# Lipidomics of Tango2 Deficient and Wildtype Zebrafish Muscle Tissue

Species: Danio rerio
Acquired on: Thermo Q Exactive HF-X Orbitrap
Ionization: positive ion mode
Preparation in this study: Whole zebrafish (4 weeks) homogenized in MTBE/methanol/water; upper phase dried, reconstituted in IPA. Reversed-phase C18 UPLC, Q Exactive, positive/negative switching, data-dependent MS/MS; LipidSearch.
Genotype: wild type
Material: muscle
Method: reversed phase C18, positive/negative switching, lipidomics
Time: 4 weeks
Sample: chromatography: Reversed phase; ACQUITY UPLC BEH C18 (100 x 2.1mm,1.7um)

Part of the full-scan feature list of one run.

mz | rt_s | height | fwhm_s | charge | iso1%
981.7760 | 751 | 2.7e7 | 9 | 1 | 70
784.6477 | 751 | 1.9e7 | 8 | 1 | 60
865.7315 | 751 | 1.9e7 | 13 | - | -
916.7081 | 751 | 1.8e7 | 10 | - | -
955.7608 | 751 | 1.5e7 | 9 | 1 | 70
806.6879 | 751 | 1.5e7 | 13 | - | -
903.7475 | 751 | 1.3e7 | 29 | - | -
898.7509 | 751 | 1.2e7 | 6 | - | -
647.5973 | 751 | 8.4e6 | 5 | - | -
384.3262 | 751 | 8.1e6 | 54 | - | -
953.7905 | 751 | 5.7e6 | 44 | - | -
960.7678 | 752 | 4.0e7 | 32 | 1 | 72
758.6069 | 752 | 3.5e7 | 8 | 1 | 50
367.3211 | 752 | 2.5e7 | 8 | 1 | 30
620.5983 | 752 | 1.8e7 | 6 | - | -
666.6033 | 752 | 1.5e7 | 15 | - | -
647.4595 | 752 | 1.5e7 | 5 | - | -
830.7099 | 752 | 1.2e7 | 12 | 1 | 52
667.6127 | 752 | 1.1e7 | 52 | 1 | 41
881.7190 | 752 | 7.6e6 | 14 | - | -
954.7822 | 752 | 5.5e6 | 9 | - | -
563.4107 | 752 | 5.4e6 | 11 | - | -
891.6488 | 754 | 7.1e7 | 8 | 1 | 46
591.4414 | 754 | 6.0e7 | 8 | 1 | 37
847.7273 | 754 | 4.7e7 | 6 | 1 | 54
640.5881 | 754 | 4.5e7 | 8 | 1 | 50
907.6230 | 754 | 3.9e7 | 8 | 1 | 59
1740.3846 | 754 | 2.7e7 | 6 | 1 | 106
922.7622 | 754 | 1.7e7 | 10 | 1 | 59
984.7640 | 754 | 1.2e7 | 37 | 1 | 77
942.7182 | 754 | 1.2e7 | 6 | - | -
1010.7806 | 754 | 7.5e6 | 41 | 1 | 78
669.6587 | 754 | 5.6e6 | 8 | - | -
341.3053 | 755 | 8.3e7 | 8 | 1 | 23
339.2896 | 755 | 6.5e7 | 9 | 1 | 21
579.5353 | 755 | 6.3e7 | 10 | 1 | 41
313.2738 | 755 | 3.4e7 | 10 | 1 | 22
645.5436 | 755 | 2.4e7 | 6 | 1 | 45
893.6764 | 755 | 2.1e7 | 6 | - | -
614.5723 | 755 | 1.5e7 | 6 | 1 | 43
784.6213 | 755 | 1.3e7 | 5 | - | -
619.5283 | 755 | 1.1e7 | 6 | - | -
796.6438 | 755 | 1.0e7 | 8 | - | -
732.5907 | 755 | 9.6e6 | 6 | - | -
876.6483 | 755 | 7.7e6 | 5 | - | -
1766.4032 | 755 | 5.0e6 | 5 | 1 | 90
724.6818 | 755 | 4.5e6 | 8 | - | -
643.6034 | 755 | 4.2e6 | 5 | - | -
1000.7649 | 755 | 4.2e6 | 5 | - | -
894.6930 | 756 | 9.4e7 | 5 | 1 | 60
936.7089 | 756 | 7.9e7 | 8 | 1 | 69
780.6721 | 756 | 7.2e7 | 6 | 1 | 50
654.6401 | 756 | 5.7e7 | 13 | 1 | 49
822.6616 | 756 | 4.4e7 | 15 | - | -
636.6297 | 756 | 3.2e7 | 11 | 1 | 47
618.6189 | 756 | 2.7e7 | 6 | 1 | 48
387.2897 | 756 | 2.3e7 | 6 | - | -
1714.3695 | 756 | 1.9e7 | 6 | 1 | 125
760.6207 | 756 | 7.8e6 | 6 | - | -
656.5846 | 756 | 6.0e6 | 8 | - | -
866.6633 | 757 | 3.5e7 | 6 | 1 | 53
1688.3533 | 757 | 2.2e7 | 6 | 1 | 108
607.5630 | 757 | 2.0e7 | 14 | 1 | 39
369.3367 | 757 | 1.6e7 | 8 | - | -
840.6482 | 757 | 1.4e7 | 5 | - | -
840.7181 | 757 | 1.3e7 | 20 | - | -
581.4575 | 757 | 8.9e6 | 5 | - | -
879.6450 | 757 | 6.6e6 | 5 | - | -
959.7482 | 757 | 4.9e6 | 8 | - | -
692.6193 | 757 | 4.2e6 | 8 | - | -
874.6935 | 759 | 9.5e7 | 6 | 1 | 62
860.7233 | 759 | 7.8e7 | 6 | 1 | 57
680.6559 | 759 | 7.2e7 | 8 | 1 | 48
947.7723 | 759 | 4.3e7 | 15 | 1 | 70
662.6452 | 759 | 1.4e7 | 14 | 1 | 60
866.7325 | 759 | 1.4e7 | 17 | - | -
983.7940 | 759 | 1.3e7 | 14 | - | -
967.7963 | 759 | 1.1e7 | 17 | 1 | 61
941.7849 | 759 | 9.0e6 | 34 | 1 | 69
579.4419 | 759 | 5.0e6 | 5 | - | -
1659.3722 | 759 | 4.3e6 | 6 | 1 | 81
911.7539 | 760 | 6.9e7 | 28 | - | -
893.7232 | 760 | 3.2e7 | 10 | - | -
921.7567 | 760 | 2.9e7 | 14 | - | -
628.6033 | 760 | 2.5e7 | 6 | 1 | 47
956.7383 | 760 | 2.4e7 | 6 | 1 | 49
974.7488 | 760 | 2.3e7 | 6 | - | -
812.6695 | 760 | 2.2e7 | 4 | - | -
1074.7902 | 760 | 2.2e7 | 6 | 1 | 73
674.6453 | 760 | 1.7e7 | 5 | 1 | 45
793.6353 | 760 | 1.5e7 | 8 | 1 | 61
972.7409 | 760 | 1.3e7 | 8 | - | -
515.4102 | 760 | 9.7e6 | 11 | - | -
805.7086 | 760 | 9.7e6 | 5 | - | -
855.7058 | 760 | 7.8e6 | 15 | - | -
644.6346 | 760 | 7.5e6 | 23 | - | -
931.6796 | 760 | 5.1e6 | 25 | - | -
932.7113 | 761 | 8.8e7 | 5 | 1 | 54
867.7359 | 761 | 5.6e7 | 5 | 1 | 58
849.6817 | 761 | 2.5e7 | 18 | - | -
